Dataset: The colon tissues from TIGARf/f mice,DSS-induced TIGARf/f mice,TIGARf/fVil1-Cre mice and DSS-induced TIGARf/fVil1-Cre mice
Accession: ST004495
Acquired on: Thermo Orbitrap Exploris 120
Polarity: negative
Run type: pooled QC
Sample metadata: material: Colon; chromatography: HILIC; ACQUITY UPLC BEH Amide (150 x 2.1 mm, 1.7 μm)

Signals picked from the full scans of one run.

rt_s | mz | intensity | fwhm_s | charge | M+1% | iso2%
274 | 330.9189 | 1.7e5 | 4 | 1 | 24 | 42
274 | 275.9352 | 1.5e5 | 4 | - | - | -
274 | 277.9313 | 1.0e5 | 4 | 1 | 20 | -
274 | 276.9778 | 9.2e4 | 4 | 1 | 17 | 36
274 | 241.0013 | 7.6e4 | 4 | - | - | -
274 | 252.9415 | 7.1e4 | 3 | 1 | 27 | 40
274 | 234.9309 | 6.6e4 | 4 | - | - | -
274 | 257.9247 | 6.6e4 | 4 | - | - | -
274 | 278.9284 | 6.3e4 | 3 | - | - | -
274 | 238.9128 | 6.1e4 | 7 | - | - | -
274 | 311.9119 | 5.8e4 | 4 | - | - | -
274 | 302.9280 | 5.5e4 | 4 | - | - | -
274 | 259.9207 | 4.9e4 | 4 | - | - | -
274 | 154.9338 | 4.3e4 | 5 | - | - | -
274 | 329.9227 | 3.8e4 | 3 | - | - | -
274 | 297.0980 | 3.7e4 | 2 | - | - | -
274 | 301.9319 | 3.1e4 | 3 | - | - | -
274 | 207.0510 | 3.0e4 | 6 | - | - | -
274 | 252.0183 | 2.8e4 | 4 | - | - | -
274 | 242.9606 | 2.6e4 | 3 | - | - | -
274 | 203.0368 | 2.3e4 | 3 | - | - | -
274 | 356.9147 | 2.1e4 | 2 | - | - | -
275 | 197.9579 | 2.5e5 | 3 | - | - | -
275 | 199.9540 | 1.3e5 | 3 | - | - | -
275 | 200.9510 | 7.8e4 | 3 | - | - | -
275 | 215.0143 | 6.2e4 | 5 | - | - | -
275 | 216.9651 | 4.9e4 | 3 | - | - | -
275 | 154.9474 | 6.9e4 | 4 | - | - | -
275 | 172.9579 | 6.4e4 | 5 | - | - | -
275 | 222.9906 | 2.9e4 | 3 | - | - | -
275 | 260.9181 | 2.8e4 | 3 | - | - | -
276 | 227.0440 | 1.3e5 | 5 | - | - | -
276 | 232.9246 | 9.8e4 | 4 | - | - | -
276 | 231.0277 | 6.5e4 | 5 | - | - | -
276 | 191.0197 | 5.4e4 | 5 | - | - | -
276 | 159.8869 | 5.2e4 | 5 | - | - | -
276 | 177.0406 | 5.0e4 | 5 | - | - | -
276 | 166.9839 | 4.0e4 | 7 | - | - | -
276 | 233.0249 | 2.6e4 | 4 | - | - | -
276 | 161.8845 | 2.6e4 | 5 | - | - | -
276 | 220.9709 | 2.3e4 | 4 | - | - | -
276 | 165.0194 | 2.0e4 | 5 | - | - | -
277 | 262.7839 | 1.8e5 | 2 | - | - | -
277 | 283.0684 | 1.2e5 | 2 | - | - | -
277 | 264.7811 | 1.2e5 | 2 | - | - | -
277 | 158.8468 | 1.2e5 | 7 | - | - | -
277 | 330.0691 | 1.2e5 | 2 | - | - | -
277 | 210.8425 | 1.2e5 | 3 | - | - | -
277 | 260.7869 | 1.0e5 | 2 | - | - | -
277 | 258.0552 | 1.0e5 | 3 | - | - | -
277 | 191.0673 | 9.8e4 | 5 | - | - | -
277 | 194.0493 | 9.5e4 | 2 | - | - | -
277 | 150.8870 | 8.9e4 | 2 | - | - | -
277 | 224.0677 | 8.5e4 | 5 | - | - | -
277 | 210.9316 | 8.2e4 | 8 | - | - | -
277 | 152.8837 | 7.0e4 | 2 | - | - | -
277 | 266.7775 | 5.9e4 | 2 | - | - | -
277 | 179.9555 | 5.4e4 | 3 | - | - | -
277 | 212.8393 | 5.3e4 | 3 | - | - | -
277 | 242.1032 | 5.2e4 | 7 | - | - | -
277 | 214.9962 | 5.0e4 | 3 | - | - | -
277 | 161.9028 | 4.8e4 | 2 | - | - | -
277 | 292.0131 | 3.8e4 | 7 | - | - | -
277 | 286.7716 | 3.4e4 | 2 | - | - | -
277 | 196.9856 | 2.9e4 | 3 | - | - | -
277 | 181.9528 | 2.6e4 | 3 | - | - | -
277 | 212.9276 | 2.6e4 | 24 | - | - | -
277 | 171.8888 | 2.6e5 | 2 | - | - | -
277 | 161.0092 | 2.6e5 | 7 | - | - | -
277 | 178.8227 | 2.2e5 | 6 | - | - | -
277 | 193.8155 | 2.2e5 | 3 | - | - | -
277 | 173.8857 | 2.0e5 | 2 | - | - | -
277 | 198.9077 | 1.8e5 | 2 | - | - | -
277 | 268.8008 | 1.7e5 | 2 | - | - | -
277 | 160.9076 | 1.5e5 | 5 | 1 | 19 | -
277 | 203.0871 | 1.5e5 | 3 | - | - | -
277 | 206.9746 | 1.3e5 | 2 | - | - | -
277 | 232.9650 | 1.2e5 | 2 | - | - | -
277 | 172.8207 | 1.1e5 | 5 | - | - | -
277 | 270.7979 | 1.1e5 | 2 | - | - | -
277 | 266.8040 | 8.6e4 | 2 | - | - | -
277 | 208.8453 | 8.3e4 | 2 | - | - | -
277 | 161.0218 | 8.1e4 | 3 | - | - | -
277 | 325.0320 | 7.1e4 | 2 | - | - | -
277 | 200.9047 | 6.2e4 | 2 | - | - | -
277 | 211.1340 | 5.1e4 | 28 | - | - | -
277 | 203.7990 | 5.1e4 | 2 | - | - | -
277 | 284.7748 | 4.9e4 | 2 | - | - | -
277 | 254.0418 | 4.0e4 | 3 | - | - | -
277 | 318.9799 | 3.8e4 | 9 | - | - | -
277 | 203.0740 | 3.8e4 | 3 | - | - | -
277 | 201.0709 | 3.6e4 | 3 | - | - | -
277 | 200.0566 | 2.3e4 | 8 | - | - | -
277 | 254.1397 | 2.3e4 | 6 | - | - | -
278 | 223.8395 | 2.1e5 | 3 | - | - | -
278 | 256.8220 | 1.6e5 | 3 | - | - | -
278 | 220.8731 | 1.3e5 | 2 | - | - | -
278 | 220.8453 | 1.3e5 | 3 | - | - | -
278 | 258.8189 | 1.2e5 | 3 | - | - | -
278 | 171.8306 | 1.2e5 | 2 | - | - | -
278 | 253.8268 | 1.2e5 | 3 | - | - | -
278 | 160.0377 | 1.2e5 | 6 | - | - | -
278 | 157.8627 | 1.1e5 | 3 | - | - | -
278 | 154.8688 | 9.9e4 | 3 | - | - | -
278 | 217.8501 | 9.8e4 | 3 | - | - | -
278 | 186.8641 | 7.8e4 | 3 | - | - | -
278 | 222.8424 | 6.9e4 | 3 | - | - | -
278 | 177.9028 | 6.8e4 | 6 | - | - | -
278 | 179.8419 | 6.0e4 | 3 | - | - | -
278 | 177.8447 | 5.9e4 | 3 | - | - | -
278 | 188.8611 | 5.6e4 | 3 | - | - | -
278 | 263.8526 | 4.5e4 | 4 | - | - | -
278 | 172.8832 | 4.2e4 | 2 | - | - | -
278 | 216.0818 | 4.0e4 | 5 | - | - | -
278 | 260.8163 | 3.9e4 | 3 | - | - | -
278 | 151.8742 | 3.6e4 | 4 | - | - | -
278 | 177.8252 | 3.2e4 | 6 | - | - | -
278 | 243.8822 | 2.0e5 | 3 | - | - | -
278 | 245.8789 | 1.3e5 | 2 | - | - | -
278 | 265.8863 | 1.3e5 | 3 | - | - | -
278 | 297.8691 | 7.2e4 | 2 | - | - | -
278 | 299.8662 | 7.1e4 | 3 | - | - | -
278 | 194.8533 | 4.9e4 | 5 | - | - | -
278 | 213.8833 | 4.5e4 | 3 | - | - | -
278 | 264.8891 | 4.1e4 | 3 | - | - | -
278 | 172.8435 | 3.6e4 | 5 | - | - | -
278 | 350.9471 | 2.8e4 | 6 | - | - | -
278 | 222.8300 | 2.3e4 | 2 | - | - | -
278 | 184.9844 | 2.1e4 | 5 | - | - | -
279 | 171.8851 | 1.9e5 | 4 | - | - | -
279 | 217.8782 | 1.4e5 | 4 | - | - | -
279 | 173.8821 | 6.1e4 | 4 | - | - | -
279 | 159.1027 | 3.0e4 | 4 | - | - | -
279 | 196.8530 | 2.5e4 | 5 | - | - | -
279 | 398.2302 | 2.2e4 | 2 | - | - | -
279 | 214.7831 | 1.4e5 | 5 | - | - | -
279 | 216.7807 | 1.2e5 | 5 | - | - | -
279 | 244.8971 | 8.6e4 | 4 | - | - | -
279 | 172.8229 | 7.7e4 | 3 | - | - | -
279 | 212.7859 | 7.3e4 | 5 | - | - | -
279 | 203.8446 | 6.5e4 | 5 | - | - | -
279 | 218.7785 | 6.2e4 | 5 | - | - | -
279 | 222.8741 | 5.4e4 | 4 | - | - | -
279 | 198.9035 | 5.2e4 | 3 | - | - | -
279 | 224.8711 | 5.0e4 | 5 | - | - | -
279 | 226.8690 | 2.4e4 | 3 | - | - | -
279 | 178.8268 | 2.2e4 | 7 | - | - | -
280 | 241.8022 | 2.7e4 | 3 | - | - | -
280 | 172.8217 | 1.1e5 | 7 | - | - | -
280 | 187.8611 | 8.2e4 | 5 | - | - | -
280 | 190.0509 | 7.3e4 | 3 | - | - | -
280 | 266.1610 | 4.4e4 | 2 | - | - | -
280 | 219.9502 | 3.1e4 | 7 | - | - | -
280 | 189.8574 | 3.0e4 | 6 | - | - | -
280 | 298.1447 | 2.9e4 | 57 | - | - | -
280 | 174.8182 | 2.8e4 | 5 | - | - | -
280 | 177.9130 | 2.4e4 | 5 | - | - | -
281 | 168.8274 | 5.4e4 | 3 | - | - | -
282 | 223.7982 | 2.5e4 | 14 | - | - | -
282 | 245.0125 | 2.2e5 | 2 | - | - | -
282 | 243.1601 | 9.9e4 | 3 | - | - | -
282 | 323.0731 | 4.3e4 | 7 | - | - | -
282 | 267.0293 | 2.9e4 | 2 | - | - | -
283 | 227.0441 | 1.3e5 | 3 | - | - | -
283 | 254.0631 | 4.4e4 | 4 | - | - | -
283 | 293.0626 | 4.0e4 | 3 | - | - | -
283 | 229.0409 | 3.5e4 | 3 | - | - | -
283 | 197.9632 | 3.4e4 | 4 | - | - | -
283 | 241.1191 | 2.2e4 | 3 | - | - | -
283 | 367.0988 | 2.1e4 | 4 | - | - | -
284 | 213.0172 | 2.5e5 | 3 | - | - | -
284 | 222.1347 | 2.1e5 | 3 | - | - | -
284 | 211.9293 | 1.9e5 | 3 | - | - | -
284 | 188.0830 | 1.9e5 | 2 | - | - | -
284 | 219.9775 | 1.7e5 | 23 | - | - | -
284 | 238.9482 | 1.5e5 | 3 | - | - | -
284 | 215.0143 | 8.3e4 | 3 | - | - | -
284 | 177.0405 | 8.3e4 | 3 | - | - | -
284 | 191.0198 | 6.9e4 | 3 | - | - | -
284 | 159.0298 | 6.8e4 | 3 | - | - | -
284 | 213.9265 | 6.3e4 | 3 | - | - | -
284 | 223.0724 | 4.5e4 | 4 | - | - | -
284 | 314.9885 | 4.2e4 | 2 | - | - | -
284 | 162.0032 | 4.2e4 | 2 | - | - | -
284 | 171.0564 | 3.6e4 | 16 | - | - | -
284 | 266.0436 | 3.5e4 | 3 | - | - | -
284 | 198.9918 | 3.3e4 | 2 | - | - | -
284 | 197.1547 | 3.3e4 | 59 | - | - | -
284 | 196.9944 | 3.3e4 | 4 | - | - | -
284 | 270.9427 | 3.2e4 | 3 | - | - | -
284 | 167.9395 | 3.1e4 | 4 | - | - | -
284 | 352.0813 | 3.1e4 | 2 | - | - | -
284 | 228.0838 | 3.0e4 | 2 | - | - | -
284 | 262.0833 | 2.9e4 | 4 | - | - | -
284 | 228.0282 | 2.8e4 | 4 | - | - | -
284 | 173.0456 | 2.6e4 | 18 | - | - | -
284 | 198.0177 | 2.6e4 | 4 | - | - | -
284 | 230.0672 | 2.6e4 | 3 | - | - | -
284 | 246.0885 | 2.6e4 | 4 | - | - | -
284 | 161.0356 | 2.6e4 | 7 | - | - | -
